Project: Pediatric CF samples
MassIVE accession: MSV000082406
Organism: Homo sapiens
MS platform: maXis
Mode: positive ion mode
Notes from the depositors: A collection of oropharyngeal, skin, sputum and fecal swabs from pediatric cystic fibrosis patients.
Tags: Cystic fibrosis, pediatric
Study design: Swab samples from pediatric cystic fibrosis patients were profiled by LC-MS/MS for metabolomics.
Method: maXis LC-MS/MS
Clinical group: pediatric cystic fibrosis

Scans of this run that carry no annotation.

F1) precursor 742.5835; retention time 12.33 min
100.112 / 12, 119.084 / 10, 127.073 / 10, 138.143 / 13, 157.084 / 12, 157.124 / 13, 167.104 / 11, 175.131 / 22, 204.183 / 11, 215.015 / 13, 226.951 / 24, 257.222 / 11, 259.216 / 15, 278.208 / 10, 283.260 / 10, 284.238 / 12, 293.211 / 22, 294.931 / 11, 325.258 / 15, 339.108 / 12, 351.227 / 10, 353.226 / 11, 355.176 / 10, 369.245 / 15, 405.322 / 12, 410.731 / 12, 411.363 / 12, 431.257 / 11, 457.259 / 12, 668.106 / 15, 674.559 / 15, 739.112 / 13, 739.617 / 41, 740.608 / 43, 740.753 / 11, 742.583 / 100

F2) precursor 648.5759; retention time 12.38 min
94.108 / 1, 115.039 / 1, 117.072 / 1, 169.124 / 1, 236.133 / 1, 251.124 / 1, 255.230 / 19, 256.238 / 6, 309.229 / 1, 311.210 / 1, 319.183 / 1, 337.105 / 100, 337.203 / 1, 338.109 / 10, 367.221 / 2

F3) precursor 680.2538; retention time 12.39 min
157.118 / 1, 226.951 / 1, 283.265 / 1, 337.102 / 42, 337.200 / 2, 338.107 / 14, 339.110 / 2, 365.076 / 2, 365.134 / 100, 366.137 / 22, 366.238 / 1, 367.148 / 3, 367.266 / 1, 395.289 / 1, 396.292 / 1, 505.337 / 1, 677.601 / 2

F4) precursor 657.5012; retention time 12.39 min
89.059 / 5, 117.089 / 5, 155.104 / 5, 193.145 / 7, 205.108 / 6, 216.928 / 6, 249.123 / 8, 271.261 / 6, 289.103 / 6, 302.185 / 6, 309.277 / 100, 310.266 / 8, 311.296 / 23, 317.166 / 6, 322.717 / 8, 329.203 / 6, 343.184 / 9, 343.227 / 13, 344.238 / 14, 347.221 / 6, 361.233 / 10, 365.136 / 8, 370.238 / 10, 371.251 / 12, 373.234 / 8, 395.422 / 5, 401.265 / 5, 438.278 / 7, 447.268 / 6, 484.104 / 6, 506.311 / 6, 563.393 / 9, 612.415 / 6, 653.541 / 7, 654.534 / 40, 655.531 / 24

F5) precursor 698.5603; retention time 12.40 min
95.084 / 7, 110.067 / 7, 121.100 / 8, 125.093 / 7, 147.113 / 7, 151.074 / 9, 166.089 / 6, 204.112 / 7, 226.951 / 9, 235.124 / 7, 239.988 / 6, 245.190 / 7, 267.152 / 6, 278.245 / 15, 283.259 / 20, 311.298 / 8, 327.283 / 8, 343.224 / 11, 382.110 / 11, 387.253 / 20, 388.217 / 6, 401.227 / 12, 404.189 / 9, 409.387 / 8, 443.377 / 7, 477.408 / 6, 497.022 / 7, 632.473 / 8, 632.564 / 6, 679.601 / 7, 694.964 / 12, 695.469 / 10, 695.575 / 48, 696.522 / 7, 696.574 / 11, 698.559 / 100

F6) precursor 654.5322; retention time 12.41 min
83.048 / 1, 117.093 / 1, 119.085 / 1, 143.101 / 1, 151.109 / 2, 158.127 / 1, 173.127 / 1, 181.109 / 1, 191.116 / 1, 215.142 / 1, 283.256 / 2, 296.254 / 1, 309.278 / 4, 312.193 / 2, 329.208 / 2, 337.105 / 100, 337.181 / 2, 338.107 / 40, 338.303 / 1, 339.107 / 7, 343.222 / 6, 345.213 / 1, 355.291 / 2, 367.240 / 1, 369.235 / 6, 370.240 / 2, 373.240 / 4, 431.294 / 2, 554.365 / 1, 588.463 / 2, 621.416 / 2, 638.670 / 1, 651.560 / 4, 652.562 / 3, 652.611 / 2, 654.531 / 12

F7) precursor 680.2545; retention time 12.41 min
115.077 / 3, 157.123 / 2, 158.965 / 2, 175.128 / 1, 233.173 / 2, 292.224 / 1, 337.102 / 54, 338.107 / 10, 339.109 / 1, 343.232 / 1, 365.134 / 100, 366.138 / 25, 367.142 / 5, 367.222 / 1, 445.268 / 1, 447.293 / 1, 505.341 / 1, 622.419 / 1, 677.442 / 1, 677.572 / 1, 678.466 / 1, 678.588 / 1

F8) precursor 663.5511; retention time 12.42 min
87.048 / 8, 99.078 / 10, 107.082 / 6, 117.092 / 7, 175.131 / 30, 209.110 / 7, 215.153 / 7, 233.174 / 11, 255.160 / 6, 283.257 / 6, 309.282 / 7, 310.277 / 6, 311.294 / 20, 325.196 / 7, 331.207 / 15, 351.220 / 9, 365.130 / 15, 371.240 / 8, 380.246 / 9, 389.248 / 18, 409.275 / 8, 438.284 / 10, 447.289 / 17, 448.302 / 9, 449.322 / 7, 467.305 / 15, 467.807 / 13, 505.334 / 35, 506.339 / 8, 524.348 / 6, 563.375 / 23, 564.411 / 7, 621.419 / 29, 622.424 / 16, 661.507 / 11, 663.556 / 100

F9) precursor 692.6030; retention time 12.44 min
111.118 / 3, 133.108 / 4, 151.111 / 5, 151.149 / 3, 167.087 / 3, 183.208 / 6, 213.978 / 3, 215.178 / 5, 216.923 / 4, 225.177 / 6, 226.950 / 12, 227.237 / 3, 255.232 / 100, 256.236 / 11, 257.237 / 4, 261.107 / 4, 263.175 / 3, 277.214 / 6, 283.262 / 20, 284.274 / 9, 297.280 / 11, 298.283 / 4, 309.283 / 13, 310.283 / 5, 311.303 / 5, 337.104 / 4, 381.114 / 4, 403.247 / 4, 412.243 / 5, 667.459 / 4, 675.564 / 3, 689.526 / 6, 689.610 / 3, 690.576 / 6, 690.786 / 3, 692.605 / 8

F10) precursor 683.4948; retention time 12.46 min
99.082 / 14, 109.066 / 12, 115.074 / 14, 117.091 / 51, 157.124 / 32, 175.134 / 45, 215.167 / 14, 233.173 / 24, 244.165 / 18, 273.186 / 24, 283.269 / 14, 291.214 / 19, 337.105 / 63, 338.105 / 55, 339.106 / 25, 365.137 / 100, 366.139 / 77, 367.141 / 33, 387.237 / 14, 389.251 / 26, 409.264 / 17, 445.275 / 28, 447.290 / 44, 506.364 / 12, 525.348 / 12, 553.862 / 13, 563.374 / 28, 564.379 / 16, 621.421 / 17, 666.629 / 26, 667.642 / 14, 679.460 / 35, 680.459 / 17, 680.560 / 20, 681.528 / 41, 681.591 / 15

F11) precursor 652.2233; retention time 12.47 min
255.230 / 5, 256.230 / 1, 337.103 / 100, 338.108 / 15, 339.114 / 2

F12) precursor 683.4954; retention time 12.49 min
115.072 / 12, 117.091 / 32, 157.120 / 14, 175.132 / 37, 186.121 / 26, 215.161 / 10, 233.172 / 13, 255.156 / 10, 273.191 / 9, 289.202 / 9, 291.215 / 28, 337.107 / 36, 338.106 / 31, 339.108 / 12, 349.257 / 9, 365.136 / 82, 366.137 / 100, 367.137 / 19, 389.253 / 16, 390.245 / 9, 407.304 / 9, 429.277 / 10, 437.286 / 9, 447.292 / 25, 468.311 / 11, 496.818 / 8, 505.336 / 19, 561.354 / 14, 563.372 / 14, 621.411 / 19, 666.642 / 10, 679.456 / 10, 680.475 / 11, 680.560 / 9, 681.512 / 14, 681.567 / 21
